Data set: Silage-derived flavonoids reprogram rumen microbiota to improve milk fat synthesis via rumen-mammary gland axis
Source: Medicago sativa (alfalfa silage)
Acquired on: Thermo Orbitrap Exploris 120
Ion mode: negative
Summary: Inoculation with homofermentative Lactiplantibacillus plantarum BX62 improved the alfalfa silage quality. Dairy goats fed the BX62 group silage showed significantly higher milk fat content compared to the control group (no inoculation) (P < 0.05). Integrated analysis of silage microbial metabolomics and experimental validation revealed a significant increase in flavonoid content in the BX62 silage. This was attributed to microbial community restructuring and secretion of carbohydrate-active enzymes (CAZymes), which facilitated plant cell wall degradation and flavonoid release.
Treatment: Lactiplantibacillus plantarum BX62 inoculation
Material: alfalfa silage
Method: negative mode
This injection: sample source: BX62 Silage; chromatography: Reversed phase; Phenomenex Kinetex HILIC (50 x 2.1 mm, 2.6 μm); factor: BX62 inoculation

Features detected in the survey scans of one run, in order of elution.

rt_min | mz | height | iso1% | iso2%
4.65 | 527.2296 | 1.1e6 | 61 | -
4.65 | 255.2318 | 3.4e6 | - | -
4.65 | 166.0396 | 2.4e6 | - | -
4.65 | 308.2211 | 9.6e5 | - | -
4.66 | 975.4688 | 2.1e6 | 60 | 47
4.66 | 197.1539 | 1.0e6 | - | -
4.66 | 357.2637 | 9.9e5 | - | -
4.67 | 379.2458 | 3.2e6 | 22 | -
4.67 | 422.2898 | 3.1e6 | 36 | -
4.67 | 609.4705 | 1.6e6 | - | -
4.67 | 435.2502 | 1.4e6 | - | -
4.67 | 355.1998 | 1.3e6 | - | -
4.68 | 403.2506 | 6.0e6 | 30 | -
4.68 | 459.2730 | 2.1e6 | - | -
4.68 | 600.2393 | 1.8e6 | 61 | -
4.68 | 415.1630 | 1.3e6 | - | -
4.68 | 507.3303 | 9.4e5 | - | -
4.69 | 301.0341 | 4.2e6 | 22 | -
4.69 | 569.4759 | 2.3e6 | 46 | -
4.69 | 719.4830 | 1.8e6 | - | -
4.69 | 869.4693 | 1.8e6 | 66 | 22
4.69 | 465.2474 | 1.7e6 | 35 | -
4.69 | 675.3359 | 1.5e6 | - | -
4.69 | 370.2578 | 1.4e6 | - | -
4.69 | 441.2626 | 1.2e6 | - | -
4.69 | 521.3452 | 1.1e6 | - | -
4.69 | 625.4653 | 1.0e6 | - | -
4.69 | 621.2328 | 1.0e6 | - | -
4.69 | 387.2732 | 7.2e6 | 27 | -
4.69 | 321.2418 | 7.2e6 | 22 | -
4.69 | 360.2367 | 5.1e6 | 14 | -
4.69 | 74.3113 | 4.0e6 | - | -
4.69 | 275.1999 | 3.4e6 | 28 | -
4.69 | 621.4342 | 3.2e6 | 42 | -
4.69 | 83.0247 | 2.7e6 | - | -
4.69 | 379.2833 | 2.6e6 | 28 | -
4.69 | 481.3041 | 2.5e6 | - | -
4.69 | 491.3189 | 2.2e6 | 40 | -
4.69 | 442.2618 | 2.2e6 | - | -
4.69 | 339.1987 | 2.1e6 | - | -
